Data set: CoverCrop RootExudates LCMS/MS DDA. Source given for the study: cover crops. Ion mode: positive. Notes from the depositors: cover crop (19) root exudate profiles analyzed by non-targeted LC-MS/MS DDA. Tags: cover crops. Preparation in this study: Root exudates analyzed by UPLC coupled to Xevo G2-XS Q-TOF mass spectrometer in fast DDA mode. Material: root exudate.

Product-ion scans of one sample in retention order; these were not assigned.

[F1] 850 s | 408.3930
89.060:0.074
121.070:0.066
149.134:0.058
205.188:0.036
228.179:0.046
231.179:0.036
260.845:0.036
283.805:0.038
326.334:0.822
326.350:1.000
327.345:0.277
327.360:0.128
330.963:0.036

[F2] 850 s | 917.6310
243.151:0.033
270.194:0.046
610.441:0.048
834.955:0.037
845.072:0.033
872.472:0.039
875.218:0.033
904.382:0.039
917.619:1.000

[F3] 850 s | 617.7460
119.086:0.561
173.113:0.561
255.154:0.512
340.311:0.902
451.288:0.464
458.173:1.000
482.816:0.561
496.833:0.537
531.434:0.439
576.425:0.732
576.447:0.512
599.344:0.537

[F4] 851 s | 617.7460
117.092:0.823
117.099:0.446
175.126:0.357
179.117:0.429
186.125:0.429
223.150:0.357
233.168:0.429
295.763:0.500
329.189:0.589
331.149:1.000
335.114:0.339
342.716:0.322
371.126:0.500
377.246:0.339
496.319:0.393
507.722:0.643
583.403:0.322

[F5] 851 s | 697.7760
100.114:0.439
133.095:0.537
235.023:0.488
570.823:0.756
579.403:0.463
589.893:0.780
616.979:1.000
661.551:0.585

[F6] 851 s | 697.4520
136.083:0.117
157.121:0.141
252.214:0.111
307.675:0.178
413.373:0.178
507.427:0.111
513.087:0.111
518.344:0.111
564.101:0.117
568.202:0.147
653.401:0.117
656.462:0.111
697.443:1.000

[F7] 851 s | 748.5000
379.744:0.045
487.484:0.045
548.383:0.034
624.234:0.034
641.414:0.049
648.091:0.047
661.951:0.118
674.395:0.037
748.508:1.000

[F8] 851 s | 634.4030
123.088:1.000
135.104:0.453
192.104:0.643
204.141:0.524
323.214:0.453
366.294:0.429
385.939:0.453
427.317:0.429
469.354:0.429
547.325:0.548
550.428:0.500
571.448:0.476
590.554:0.571
608.394:0.524
616.408:0.619

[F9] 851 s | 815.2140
147.064:0.230
207.040:0.069
208.040:0.066
222.102:0.075
266.994:0.060
281.049:0.111
281.073:0.146
282.051:0.108
282.065:0.281
355.059:0.253
355.074:1.000
356.074:0.117
369.241:0.126
400.983:0.060
416.040:0.063
517.464:0.090
654.585:0.069
659.382:0.081
663.531:0.111
672.451:0.105
713.938:0.060
815.220:0.072

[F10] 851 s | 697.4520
158.967:0.079
207.141:0.071
248.169:0.173
697.458:1.000

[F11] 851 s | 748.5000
89.058:0.073
148.968:0.067
197.095:0.089
201.129:0.083
328.226:0.067
337.201:0.105
364.232:0.076
401.127:0.067
410.247:0.070
514.342:0.314
517.976:0.083
526.332:0.067
540.347:0.086
548.369:0.067
566.444:0.067
642.956:0.064
681.934:0.083
700.475:0.067
703.761:0.064
721.493:0.067
737.521:0.064
748.501:1.000

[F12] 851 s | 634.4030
273.164:0.309
290.172:0.294
353.182:1.000
368.338:0.265
404.226:0.412
548.712:0.368
553.491:0.309
593.389:0.279
593.407:0.368
597.515:0.265
607.351:0.279
608.350:0.279

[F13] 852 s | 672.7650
173.114:0.880
177.119:0.380
299.097:0.520
335.234:0.920
341.254:1.000
361.229:0.400
454.372:0.520
573.355:0.360
589.427:0.420
615.491:0.420
617.231:0.520
623.883:0.580
645.441:0.360
649.335:0.360

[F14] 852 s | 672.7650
139.039:0.472
185.157:0.415
197.190:0.378
315.302:0.378
335.341:1.000
392.256:0.340
447.304:0.396
509.451:0.340
537.098:0.359
545.639:0.340
558.487:0.491
599.317:0.340
628.505:0.340
632.333:0.510
635.503:0.396

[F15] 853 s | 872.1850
780.042:0.027
790.929:0.053
832.956:0.031
845.624:0.027
847.134:0.036
872.181:1.000

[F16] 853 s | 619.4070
221.152:0.500
227.196:0.256
402.200:0.423
422.236:0.372
472.457:0.269
573.563:1.000
601.590:0.231

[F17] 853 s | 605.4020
123.125:0.588
199.133:0.559
202.162:0.912
281.284:1.000
350.216:0.588
361.156:0.530
437.206:0.530
470.473:0.559
514.280:0.530
545.074:0.941
559.388:0.735
559.406:0.559
565.410:0.530
588.600:0.706
594.305:0.765

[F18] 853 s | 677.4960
231.155:0.383
287.122:0.300
302.202:0.300
308.201:0.350
348.328:0.317
362.972:0.433
397.235:1.000
435.274:0.333
462.357:0.450
507.278:0.350
565.345:0.450
606.499:0.417
622.385:0.350
631.324:0.333
667.080:0.400
674.231:0.350

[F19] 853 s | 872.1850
301.701:0.037
349.214:0.027
357.072:0.027
442.283:0.027
513.827:0.031
674.759:0.031
686.728:0.031
696.532:0.053
738.455:0.031
763.295:0.058
790.954:0.039
808.440:0.027
827.453:0.027
845.586:0.039
872.192:1.000

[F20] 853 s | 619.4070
109.103:0.358
162.882:0.623
290.164:0.396
294.152:0.509
319.307:1.000
512.346:0.453
547.345:0.698
559.465:0.377
601.372:0.339

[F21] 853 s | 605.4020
293.209:0.058
317.203:0.061
350.239:0.055
415.385:0.061
463.900:0.055
605.396:1.000

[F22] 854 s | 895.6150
117.087:0.036
355.083:0.045
589.270:0.043
590.726:0.040
654.709:0.040
663.461:0.047
702.132:0.042
768.735:0.036
856.348:0.104
895.617:1.000

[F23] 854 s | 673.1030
421.347:1.000
487.323:0.857
491.327:0.821
577.487:0.857
608.454:0.643
608.959:0.750
609.382:0.857
611.588:0.714
633.519:0.750
658.746:0.643

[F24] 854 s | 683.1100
173.116:0.371
207.028:0.371
236.144:0.426
263.063:0.352
292.230:0.445
301.139:0.333
355.060:0.371
355.069:0.708
383.060:0.371
404.110:0.611
420.286:1.000
429.089:0.352
523.459:0.463
527.347:0.371
583.876:0.445
606.811:0.352
638.567:0.333
641.974:0.371

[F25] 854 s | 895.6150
87.046:0.035
552.514:0.046
600.869:0.028
616.893:0.028
643.744:0.032
673.118:0.040
687.783:0.049
746.490:0.063
763.640:0.024
796.288:0.036
814.973:0.047
856.307:0.027
879.139:0.046
895.609:1.000

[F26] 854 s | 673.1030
89.070:0.858
165.101:0.543
213.116:0.514
275.199:0.543
310.250:0.686
323.170:0.543
336.240:1.000
369.370:0.600
399.308:0.858
409.325:0.571
415.241:0.571
429.315:0.571
446.320:0.571
448.286:0.543
528.663:0.600
529.383:0.943
531.374:0.514
571.301:0.629

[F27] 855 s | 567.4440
74.103:0.841
117.096:0.432
215.134:0.500
233.170:0.409
244.164:1.000
248.128:0.750
311.210:0.409
327.204:0.477
336.763:0.409
352.945:0.591
368.248:0.750
371.242:0.409
379.232:0.500
389.259:0.659
447.284:0.477
475.466:0.523
496.822:0.546
505.328:0.546
525.501:0.500
527.282:0.682
539.255:0.546
553.362:0.546

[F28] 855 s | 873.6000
175.135:0.042
177.113:0.042
525.359:0.037
590.476:0.034
657.666:0.035
668.046:0.029
668.925:0.031
734.526:0.047
784.518:0.034
787.477:0.034
789.522:0.031
794.526:0.031
828.546:0.034
828.601:0.063
845.099:0.042
845.631:0.029
846.085:0.032
873.604:1.000

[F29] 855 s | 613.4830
89.060:0.199
89.067:0.363
133.087:0.570
145.106:0.484
173.096:0.156
223.052:0.156
289.140:0.181
327.205:0.173
385.220:0.164
392.099:0.156
415.250:1.000
497.360:0.181
546.403:0.190
577.482:0.328

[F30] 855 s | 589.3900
124.123:0.104
124.128:0.319
155.111:0.199
167.919:0.081
227.197:0.086
250.152:0.081
449.073:0.090
462.042:0.081
466.348:0.108
564.559:0.113
572.485:0.086
589.397:1.000

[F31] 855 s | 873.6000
229.944:0.019
302.706:0.019
412.022:0.015
611.655:0.016
679.916:0.017
697.772:0.017
782.176:0.060
829.663:0.029
834.005:0.028
837.593:0.016
838.651:0.028
845.582:0.016
845.616:0.022
845.649:0.021
846.609:0.021
865.488:0.019
866.789:0.019
873.601:1.000

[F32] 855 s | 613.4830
131.069:0.643
133.087:0.678
179.071:0.822
211.037:0.964
266.193:0.857
357.357:0.857
368.237:0.893
415.249:0.714
444.121:0.785
502.804:1.000
517.876:0.857
575.305:0.928

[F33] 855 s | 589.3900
299.146:0.085
336.090:0.062
399.142:0.052
526.399:0.047
532.113:0.047
571.566:0.047
589.395:1.000

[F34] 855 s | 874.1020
183.216:0.086
205.206:0.038
233.180:0.034
355.068:0.037
420.421:0.026
473.251:0.048
607.385:0.029
607.408:0.026
653.395:0.040
723.838:0.046
768.943:0.061
828.616:0.027
844.600:0.046
874.095:1.000

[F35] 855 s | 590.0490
245.231:0.105
307.136:0.122
331.236:0.100
377.267:0.139
501.418:0.172
520.908:0.133
547.236:0.122
573.485:0.122
590.047:1.000

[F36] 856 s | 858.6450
109.102:0.217
283.260:0.217
303.250:0.578
364.276:0.217
390.250:0.398
396.284:0.843
428.291:0.217
441.292:0.289
460.386:0.301
483.332:0.229
552.893:0.217
611.911:0.301
659.495:0.301
673.091:0.855
674.923:0.301
770.396:0.253
774.531:0.301
796.042:0.253
796.669:0.217
822.458:0.217
858.645:1.000

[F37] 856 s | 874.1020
175.139:0.023
269.029:0.017
455.330:0.017
538.827:0.016
558.539:0.018
562.359:0.016
585.481:0.017
587.476:0.017
588.383:0.019
605.398:0.033
606.904:0.016
658.902:0.017
680.474:0.016
706.671:0.025
709.484:0.017
747.515:0.022
795.743:0.017
844.685:0.020
846.608:0.021
847.597:0.021
868.199:0.018
874.105:1.000

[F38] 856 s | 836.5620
101.059:0.036
329.258:0.034
365.059:0.049
475.318:0.043
579.319:0.038
610.668:0.049
716.804:0.083
753.932:0.038
794.934:0.047
836.564:1.000

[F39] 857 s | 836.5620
101.058:0.023
223.070:0.031
239.095:0.028
327.768:0.026
366.200:0.026
458.283:0.036
535.460:0.043
579.081:0.037
589.783:0.032
594.387:0.027
649.391:0.024
775.639:0.038
821.202:0.023
836.566:1.000

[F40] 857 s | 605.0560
175.132:0.445
197.191:0.511
241.084:0.400
399.233:0.445
410.026:0.400
436.341:0.467
446.239:0.445
446.954:0.400
448.911:0.467
450.390:0.489
516.979:0.622
525.486:0.533
527.380:0.467
543.346:0.422
543.537:0.422
546.405:1.000

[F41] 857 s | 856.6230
165.929:0.555
185.122:0.666
186.123:0.734
198.123:0.422
261.167:0.534
314.172:0.555
345.226:0.400
505.861:0.400
571.875:0.955
649.412:0.489
721.406:0.444
777.544:0.400
797.053:0.511
830.378:0.422
833.564:0.666
840.625:0.489
841.813:0.534
853.573:0.555
856.630:1.000

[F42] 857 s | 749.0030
173.117:0.124
175.138:0.150
294.177:0.131
302.220:1.000
311.193:0.124
315.195:0.144
327.212:0.118
385.162:0.118
408.246:0.124
409.769:0.124
476.358:0.163
489.065:0.150
545.374:0.150
582.970:0.131
607.173:0.190
638.971:0.144
657.449:0.144
665.473:0.170
692.972:0.137
693.448:0.157
721.790:0.131
737.507:0.124

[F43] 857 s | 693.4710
81.037:0.099
99.083:0.050
199.090:0.069
241.154:0.050
292.201:0.061
312.218:0.058
331.013:0.050
373.157:0.055
413.377:0.066
517.540:0.052
527.388:0.055
540.430:0.080
549.377:0.052
559.387:0.055
569.859:0.063
582.211:0.050
611.491:0.058
652.540:0.072
652.920:0.055
655.421:0.061
657.355:0.061
693.474:1.000

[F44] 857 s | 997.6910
81.035:0.091
302.923:0.086
369.218:0.108
408.311:0.125
437.819:0.320
699.381:0.169
760.509:0.186
764.317:0.091
766.052:0.086
830.481:0.095
875.927:0.086
956.982:0.112
997.705:1.000

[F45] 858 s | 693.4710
184.150:0.056
229.137:0.059
255.144:0.085
263.087:0.064
267.197:0.051
300.059:0.056
327.263:0.083
390.416:0.048
549.358:0.048
610.982:0.051
693.472:1.000

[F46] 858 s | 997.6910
115.072:0.056
117.095:0.056
346.027:0.051
373.107:0.051
672.850:0.065
697.432:0.085
765.648:0.056
869.650:0.085
952.805:0.051
991.631:0.130
997.683:1.000

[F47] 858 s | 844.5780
115.076:0.014
221.073:0.012
263.244:0.020
302.715:0.011
320.736:0.009
336.118:0.010
369.123:0.013
488.303:0.011
568.350:0.010
627.284:0.011
628.397:0.019
777.276:0.009
799.535:0.009
844.581:1.000

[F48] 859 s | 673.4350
273.191:0.135
289.208:0.164
319.060:0.065
333.325:0.059
372.223:0.161
491.338:0.067
574.389:0.057
584.333:0.057
591.269:0.048
620.745:0.048
656.570:0.048
673.445:1.000

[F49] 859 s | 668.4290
95.087:0.353
117.094:0.431
134.094:0.353
243.071:1.000
283.267:0.392
323.151:0.392
365.065:0.353
404.085:0.529
429.276:0.353
471.136:0.471
522.472:0.392
524.294:0.353
580.575:0.353
591.395:0.353
595.233:0.353
652.161:0.431

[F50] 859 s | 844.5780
233.809:0.015
285.273:0.014
319.228:0.017
328.915:0.016
500.089:0.015
505.957:0.022
561.348:0.013
628.475:0.016
642.390:0.016
657.413:0.016
657.505:0.016
701.374:0.028
726.502:0.013
740.996:0.022
785.677:0.026
807.625:0.013
828.601:0.013
842.476:0.012
842.999:0.012
844.584:1.000

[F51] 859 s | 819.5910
219.066:0.018
245.132:0.025
247.171:0.024
295.031:0.024
301.214:0.018
342.220:0.023
350.280:0.026
425.284:0.024
469.885:0.024
525.844:0.058
550.446:0.019
564.486:0.022
734.029:0.020
741.727:0.024
787.130:0.018
791.215:0.018
813.115:0.018
815.537:0.033
819.593:1.000

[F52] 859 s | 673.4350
89.070:1.000
117.997:0.308
205.083:0.323
281.200:0.369
423.316:0.369
459.258:0.462
460.297:0.769
463.251:0.277
515.472:0.308
574.925:0.339
637.411:0.354
655.417:0.277

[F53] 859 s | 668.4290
154.976:0.552
158.121:0.552
175.130:0.474
191.120:0.474
301.194:0.894
313.199:0.500
342.027:1.000
432.098:0.500
586.989:0.868
587.593:0.474
595.376:0.474
628.323:0.526

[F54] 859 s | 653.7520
116.077:0.167
354.135:0.150
382.292:0.150
403.211:0.192
419.274:0.158
444.322:0.209
507.956:0.300
561.357:0.167
570.308:0.192
608.381:0.184
626.368:0.150
630.396:0.267
653.749:1.000

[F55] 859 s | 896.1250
174.123:0.579
217.082:1.000
248.161:0.368
329.751:0.491
584.376:0.404
689.303:0.368
726.284:0.368
770.509:0.368
835.558:0.456
855.135:0.368

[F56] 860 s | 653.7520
109.102:0.540
192.140:0.540
236.240:0.486
291.232:0.486
316.184:0.486
351.191:0.486
369.205:0.486
404.340:0.568
405.411:0.514
418.039:0.568
449.897:1.000
477.309:0.540
518.897:0.568
561.350:0.486
562.349:0.486
594.421:0.594
608.367:0.892
639.256:0.486

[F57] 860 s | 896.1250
205.088:0.042
530.211:0.054
530.626:0.065
575.499:0.051
617.507:0.094
618.983:0.047
660.419:0.049
706.505:0.049
796.942:0.056
893.236:0.044
896.112:1.000

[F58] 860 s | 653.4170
273.145:0.310
305.108:0.414
390.237:0.500
441.220:0.362
462.439:0.379
495.269:0.534
533.360:0.500
561.370:0.810
572.959:0.328
596.942:1.000
609.412:0.483

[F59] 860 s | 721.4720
281.160:0.253
283.309:0.570
292.885:0.228
397.293:1.000
421.311:0.253
494.399:0.342
550.377:0.228
566.005:0.316
577.261:0.228
637.054:0.228
673.767:0.418
721.464:0.876

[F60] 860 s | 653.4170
355.280:0.667
374.342:0.606
496.244:0.727
590.497:0.606
607.365:0.788
608.392:1.000
632.421:0.758
636.290:0.546
636.608:0.879
643.366:0.879
650.334:0.637

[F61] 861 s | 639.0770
147.051:1.000
158.112:0.305
170.965:0.305
206.151:0.424
215.141:0.441
253.099:0.339
279.099:0.322
390.377:0.339
473.675:0.356
609.844:0.305
618.501:0.458

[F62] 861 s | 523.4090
175.125:0.153
225.160:0.161
238.206:0.161
238.217:0.202
256.224:0.145
257.231:1.000
299.305:0.169
383.183:0.145
391.108:0.161
399.238:0.226
404.143:0.185
434.950:0.161
478.217:0.185

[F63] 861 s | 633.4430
137.058:0.231
206.092:0.192
229.143:0.202
243.944:0.404
281.214:0.231
287.165:0.183
375.220:0.192
377.218:0.260
451.230:0.202
490.282:0.173
491.777:0.231
550.971:0.192
605.443:0.173
606.369:0.173
616.499:0.269
633.437:1.000
